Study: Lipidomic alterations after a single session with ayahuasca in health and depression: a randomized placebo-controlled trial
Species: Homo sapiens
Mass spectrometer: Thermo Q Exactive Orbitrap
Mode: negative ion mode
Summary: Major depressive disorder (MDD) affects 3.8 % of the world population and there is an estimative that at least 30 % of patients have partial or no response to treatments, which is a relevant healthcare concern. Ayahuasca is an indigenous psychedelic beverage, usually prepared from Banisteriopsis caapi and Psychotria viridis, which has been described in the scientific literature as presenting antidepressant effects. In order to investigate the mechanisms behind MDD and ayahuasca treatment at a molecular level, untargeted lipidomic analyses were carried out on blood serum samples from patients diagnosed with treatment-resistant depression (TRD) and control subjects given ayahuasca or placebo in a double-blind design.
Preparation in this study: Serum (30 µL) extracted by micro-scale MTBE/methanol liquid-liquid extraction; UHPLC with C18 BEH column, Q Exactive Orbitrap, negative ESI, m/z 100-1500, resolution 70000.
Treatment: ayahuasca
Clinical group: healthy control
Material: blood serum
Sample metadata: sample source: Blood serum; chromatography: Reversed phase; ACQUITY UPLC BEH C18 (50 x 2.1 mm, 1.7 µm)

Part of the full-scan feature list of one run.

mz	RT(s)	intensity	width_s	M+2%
165.0408	6	8.2e4	4	-
113.0608	6	8.0e4	4	-
261.0980	6	8.9e4	7	-
301.1656	7	9.2e4	10	-
369.3010	8	1.1e5	8	-
257.0519	8	9.1e4	24	-
428.8765	8	8.9e4	7	-
145.0870	8	8.3e4	7	-
402.9953	8	8.2e4	9	-
465.4310	8	1.1e5	3	-
203.0196	8	9.5e4	12	-
579.5357	8	8.8e4	4	-
252.9149	9	4.5e5	6	-
426.8796	9	3.6e5	9	-
591.1423	9	9.5e4	6	-
303.1085	9	8.7e4	6	-
340.9305	10	2.7e5	6	-
330.8925	10	2.4e5	10	-
163.0248	10	2.1e5	7	-
208.9448	10	2.0e5	11	-
216.9094	10	2.0e5	8	-
418.9079	10	1.8e5	4	-
234.9138	10	1.7e5	4	-
262.9532	10	1.6e5	5	-
504.8575	10	1.2e5	11	-
243.0874	10	8.7e4	9	-
191.0198	11	2.0e5	7	-
412.8403	11	1.3e5	9	-
486.1360	11	1.0e5	10	-
288.9156	12	4.5e5	5	-
208.9266	12	1.8e5	11	-
116.9345	12	1.1e5	25	-
311.2955	12	1.1e5	17	-
125.9000	13	2.5e5	6	-
118.0411	13	8.5e4	41	-
214.8328	13	1.7e5	19	-
221.8006	13	1.3e5	20	-
339.2902	13	1.1e5	14	-
312.7313	13	8.6e4	6	-
286.9288	14	1.7e5	21	-
212.8348	14	1.3e5	23	-
236.9180	14	9.4e4	8	-
312.9068	15	9.9e4	14	-
410.8175	15	8.5e4	25	-
334.8637	16	9.9e4	13	-
168.9994	16	1.2e5	37	-
279.9179	16	9.8e4	3	-
225.1134	16	9.3e4	31	-
413.8240	16	9.0e4	23	-
113.0609	16	8.1e4	33	-
288.9157	17	3.6e5	10	-
286.9251	17	1.4e5	13	-
272.8953	17	1.0e5	13	-
454.9816	18	9.8e4	7	-
125.9001	19	2.1e5	7	-
172.9502	19	9.7e4	9	-
350.8727	19	9.3e4	21	-
329.9586	19	1.8e5	26	-
127.8973	19	1.2e5	16	-
766.6902	19	1.0e5	22	-
172.9644	19	9.7e4	19	-
131.0713	19	9.4e4	29	-
241.1809	19	9.1e4	16	-
250.9352	19	8.5e4	9	-
523.8405	20	1.1e5	17	-
600.8182	20	1.1e5	12	-
247.0823	20	1.1e5	10	-
330.9558	21	4.4e5	27	-
347.8783	21	3.6e5	21	-
490.8514	21	2.7e5	17	-
502.8337	21	2.0e5	14	-
165.0408	21	9.7e4	30	-
401.2179	21	8.4e4	8	-
360.9486	22	1.5e5	19	-
568.8284	22	8.7e4	17	-
470.8283	22	1.2e5	26	-
147.9466	22	9.5e4	23	-
573.8050	22	8.6e4	28	-
236.9532	23	2.9e5	23	-
406.9362	23	2.8e5	25	40
310.9566	23	8.3e4	21	-
358.9518	24	2.7e5	22	-
237.9504	24	2.2e5	23	-
551.7688	24	1.5e5	22	-
504.8308	24	1.0e5	22	-
314.8735	24	9.8e4	20	-
478.9760	24	8.0e4	7	-
628.7465	24	3.0e5	22	46
598.8209	24	1.6e5	22	-
492.8487	24	1.4e5	16	-
494.8282	24	1.2e5	31	-
316.8860	24	8.8e4	14	-
298.9661	25	8.3e4	30	-
688.7132	26	1.5e5	16	-
610.7897	26	1.3e5	22	-
394.8633	26	1.3e5	17	-
315.9354	26	1.3e5	13	-
392.8508	26	9.1e4	17	-
549.8599	26	8.9e4	9	-
470.8849	27	1.9e5	15	-
378.9407	27	1.0e5	20	-
512.8387	28	1.7e5	32	-
172.9657	28	1.1e5	21	-
122.0329	28	8.0e4	29	-
295.9203	30	5.0e5	17	-
547.8630	30	2.4e5	12	-
451.8751	30	2.3e5	11	-
572.8054	30	2.2e5	31	-
190.8946	30	1.8e5	12	-
376.9441	30	1.8e5	20	-
435.8611	30	1.7e5	27	-
471.8826	30	1.5e5	11	-
200.1738	30	1.0e5	21	-
689.7131	30	8.4e4	19	-
296.9200	30	9.2e4	19	-
436.8584	31	1.3e5	26	-
550.8599	31	1.0e5	22	-
230.9348	32	1.2e5	15	-
529.8523	32	1.1e5	17	-
141.0111	32	1.1e5	10	-
433.9553	33	2.0e5	12	-
375.8940	34	2.2e5	23	-
125.9002	34	2.1e5	15	-
188.8976	34	2.1e5	18	-
452.8733	34	1.3e5	12	-
332.8840	34	1.2e5	27	-
654.8084	34	9.2e4	17	-
434.8613	35	5.3e5	31	-
546.2595	35	1.8e5	14	-
357.9744	35	8.5e4	9	-
278.0006	35	5.0e5	16	-
307.9932	35	4.1e5	15	13
458.0102	35	1.4e5	15	-
316.9254	35	1.1e5	23	-
225.7959	35	1.1e5	12	-
574.8032	35	9.9e4	26	-
130.9922	37	2.1e5	12	-
385.9706	38	2.1e5	13	-
356.9766	38	1.3e5	17	-
617.7370	40	2.8e5	5	-
158.9755	40	1.7e5	11	-
140.9719	40	1.0e5	12	-
194.9399	40	9.0e4	8	-
238.0776	41	3.5e5	5	-
302.0103	41	1.3e5	5	-
452.0724	41	1.3e5	16	-
246.0750	41	1.1e5	3	-
205.9891	41	9.9e4	3	-
418.9128	41	8.1e4	8	-
224.0620	41	4.0e5	5	-
209.9691	41	3.5e5	12	-
414.8870	41	2.3e5	12	-
225.0697	41	2.1e5	5	-
336.9643	41	1.7e5	9	-
474.8541	41	1.7e5	16	-
125.9002	41	1.4e5	7	-
376.8917	41	1.3e5	23	-
125.0432	41	9.6e4	14	-
219.0073	41	8.0e4	3	-
299.0061	42	4.1e5	10	-
141.0533	42	3.0e5	8	-
396.9309	42	2.6e5	11	-
254.6230	42	1.5e5	3	-
336.9097	42	1.3e5	7	-
276.9432	42	1.3e5	6	-
255.9605	42	1.3e5	8	-
148.9702	42	1.2e5	7	-
115.9208	42	1.2e5	14	-
143.9914	42	1.0e5	9	-
540.3214	42	9.3e4	6	-
147.9630	42	9.0e4	4	-
496.8908	42	8.6e4	4	-
256.9580	42	8.6e4	18	-
305.0234	43	4.1e5	6	-
141.0610	43	1.2e5	8	-
381.0092	43	1.1e5	6	-
387.0261	43	9.9e4	3	-
141.0244	43	8.3e4	10	-
290.9059	43	4.5e5	2	-
141.0111	43	2.5e5	15	-
269.9010	43	2.2e5	3	-
282.9483	43	1.6e5	4	-
350.8500	43	1.1e5	2	-
430.9908	44	2.1e5	9	-
283.9709	44	1.0e5	6	-
165.0054	45	4.6e5	6	-
242.0128	45	2.9e5	4	-
133.0142	45	2.0e5	5	-
195.8108	45	1.9e5	3	-
168.9812	45	1.9e5	4	-
191.0561	45	1.7e5	8	-
231.1237	45	1.6e5	6	-
152.9864	45	1.6e5	4	-
170.8332	45	1.5e5	3	-
323.0210	45	1.3e5	6	-
333.0284	45	9.7e4	3	-
315.1086	45	8.6e4	3	-
176.9007	46	5.2e5	6	-
132.9544	46	5.1e5	6	-
318.8319	46	4.1e5	5	-
257.1033	46	4.0e5	4	-
355.0349	46	3.9e5	4	-
292.8181	46	3.8e5	6	-
160.8421	46	3.7e5	3	-
140.9864	46	3.5e5	5	-
274.8683	46	3.5e5	4	-
162.8391	46	3.2e5	3	-
296.8499	46	2.8e5	3	-
238.8914	46	2.7e5	5	-
336.8587	46	2.4e5	3	-
358.8406	46	2.4e5	3	-
182.0458	46	2.4e5	5	-
174.0408	46	2.3e5	3	-
197.8079	46	2.2e5	3	-
171.8317	46	2.1e5	6	-
215.1288	46	2.1e5	6	-
211.0975	46	1.9e5	6	-
164.0023	46	1.8e5	4	-
146.8668	46	1.7e5	3	-
494.7045	46	1.7e5	3	-
697.2706	46	1.5e5	4	-
227.1290	46	1.5e5	11	-
279.9181	46	1.4e5	9	-
196.8427	46	1.4e5	3	-
199.0111	46	1.4e5	4	-
275.1138	46	1.4e5	6	-
276.8650	46	1.4e5	3	-
231.0510	46	1.3e5	4	-
329.1523	46	1.2e5	4	-
287.1502	46	1.2e5	6	-
398.9608	46	1.1e5	3	-
331.1765	46	9.1e4	5	-
554.6601	46	8.3e4	3	-
244.9654	46	8.3e4	4	-
202.9972	46	5.4e5	5	-
150.8866	46	5.3e5	5	-
245.0488	46	4.6e5	6	-
260.8732	46	4.6e5	5	-
214.8744	46	4.5e5	4	-
159.0663	46	4.2e5	6	-
136.8917	46	4.0e5	6	-
182.0320	46	4.0e5	5	-
131.0350	46	4.0e5	4	-
136.8632	46	3.9e5	6	-
192.9585	46	3.8e5	6	-
147.0299	46	3.7e5	6	-
117.0194	46	3.7e5	4	-
385.1503	46	3.5e5	4	-
231.0873	46	3.4e5	5	-
567.2079	46	3.3e5	3	-
161.0456	46	3.2e5	6	-
241.0718	46	2.8e5	4	-
217.1080	46	2.8e5	6	-
243.1601	46	2.7e5	5	-
189.0768	46	2.7e5	4	-
199.0613	46	2.7e5	3	-
229.0716	46	2.7e5	4	-
307.0356	46	2.7e5	3	-
259.0823	46	2.5e5	5	-
273.0982	46	2.5e5	6	-
219.0874	46	2.5e5	5	-
124.0152	46	2.3e5	4	-
243.1236	46	2.1e5	6	-
229.0174	46	2.1e5	4	-
177.0405	46	2.1e5	6	-
235.0612	46	2.0e5	4	-
245.0667	46	2.0e5	4	-
253.1082	46	1.9e5	6	-
144.8697	46	1.8e5	3	-
107.0498	46	1.8e5	3	-
204.9938	46	1.8e5	6	-
178.8976	46	1.7e5	6	-
194.0459	46	1.7e5	4	-
168.9142	46	1.6e5	4	-
387.1661	46	1.6e5	4	-
185.0454	46	1.6e5	4	-
197.0819	46	1.5e5	6	-
213.1131	46	1.5e5	6	-
437.0547	46	1.5e5	4	-
320.8286	46	1.5e5	4	-
319.1397	46	1.4e5	4	-
315.1814	46	1.4e5	6	-
183.0160	46	1.4e5	6	-
298.8469	46	1.4e5	3	-
434.7491	46	1.3e5	5	-
301.1655	46	1.3e5	7	-
261.0981	46	1.3e5	4	-
331.1399	46	1.3e5	7	-
329.1244	46	1.3e5	3	-
518.7219	46	1.3e5	3	-
201.0405	46	1.2e5	3	-
564.9944	46	1.2e5	5	-
443.2424	46	1.1e5	5	-
496.7019	46	1.1e5	4	-
317.1241	46	1.1e5	3	-
241.1446	46	1.1e5	17	-
351.1216	47	4.7e5	4	-
201.0769	47	4.3e5	6	-
425.0535	47	4.3e5	7	-
215.0924	47	4.2e5	6	-
169.8339	47	4.1e5	6	-
227.0925	47	3.7e5	4	-
220.9413	47	3.5e5	4	-
167.8367	47	3.1e5	6	-
207.0121	47	3.0e5	6	-
259.1187	47	2.9e5	5	-
287.1137	47	2.7e5	4	-
143.0349	47	2.6e5	6	-
157.0506	47	2.5e5	6	-
273.1345	47	2.5e5	7	-
160.0615	47	2.4e5	3	-
222.9384	47	2.3e5	4	-
229.1445	47	2.3e5	4	-
241.1082	47	2.2e5	9	-
427.0499	47	2.1e5	6	-
281.9734	47	2.1e5	8	-
229.1081	47	2.0e5	6	-
224.9797	47	2.0e5	4	-
376.7906	47	1.9e5	4	-
289.1294	47	1.9e5	5	-
301.1293	47	1.8e5	6	-
443.1927	47	1.8e5	5	-
562.9968	47	1.7e5	5	-
135.8948	47	1.7e5	4	-
181.9378	47	1.7e5	3	-
188.0064	47	1.7e5	3	-
271.1190	47	1.6e5	6	-
213.0767	47	1.6e5	6	-
225.1132	47	1.6e5	6	-
195.1026	47	1.6e5	6	-
233.1030	47	1.5e5	5	-
247.1184	47	1.5e5	5	-
215.0561	47	1.5e5	4	-
313.1293	47	1.4e5	4	-
705.3328	47	1.4e5	3	-
247.0822	47	1.4e5	4	-
354.7705	47	1.3e5	4	-
296.8119	47	1.3e5	3	-
357.0075	47	1.3e5	5	-
244.9080	47	1.3e5	3	-
283.1189	47	1.3e5	6	-
253.1444	47	1.2e5	8	-
205.0717	47	1.2e5	5	-
269.1396	47	1.2e5	6	-
270.1711	47	1.2e5	4	-
490.9579	47	1.2e5	6	-
208.9265	47	1.1e5	4	-
261.1344	47	1.0e5	12	-
792.5313	47	9.5e4	4	-
345.1555	47	9.1e4	10	-
552.6632	47	8.9e4	5	-
268.8010	48	4.6e5	6	-
445.2081	48	3.9e5	5	-
294.8149	48	3.8e5	6	-
181.0507	48	3.7e5	5	-
266.8040	48	3.5e5	4	-
270.7981	48	3.4e5	6	-
352.7737	48	2.6e5	6	-
149.0455	48	2.5e5	4	-
199.0977	48	2.2e5	9	-
575.2706	48	2.1e5	3	-
481.1846	48	2.1e5	3	-
350.7766	48	2.0e5	6	-
413.2005	48	1.8e5	5	-
208.8453	48	1.7e5	4	-
410.7320	48	1.7e5	6	-
251.9809	48	1.7e5	9	-
266.8888	48	1.6e5	4	-
264.8910	48	1.4e5	3	-
194.9555	48	1.3e5	6	-
303.1449	48	1.1e5	5	-
470.6877	48	1.1e5	5	-
178.9632	48	4.6e5	8	-
397.2053	48	2.9e5	4	-
127.0765	48	2.4e5	5	-
310.8383	48	2.2e5	5	-
208.9243	48	1.9e5	4	-
326.7596	48	1.8e5	5	-
185.9940	48	1.3e5	4	-
468.6904	48	1.2e5	6	-
198.9756	48	1.2e5	7	-
237.0768	48	1.1e5	3	-
313.1652	48	1.0e5	14	-
290.9060	49	4.5e5	3	-
311.9017	49	3.8e5	5	-
141.0111	49	3.7e5	7	-
424.8564	49	3.0e5	2	-
293.8911	49	2.7e5	6	-
312.8990	49	2.4e5	7	-
236.9531	49	1.8e5	4	-
137.0245	49	1.6e5	10	-
519.2402	49	1.3e5	10	-
257.1761	49	1.0e5	7	-
350.8502	49	1.0e5	3	-
221.0819	49	9.7e4	9	-
113.0609	49	9.2e4	7	-
213.0129	50	4.0e5	3	-
186.1136	50	3.3e5	5	-
330.9558	50	3.2e5	4	-
137.0357	50	3.2e5	5	-
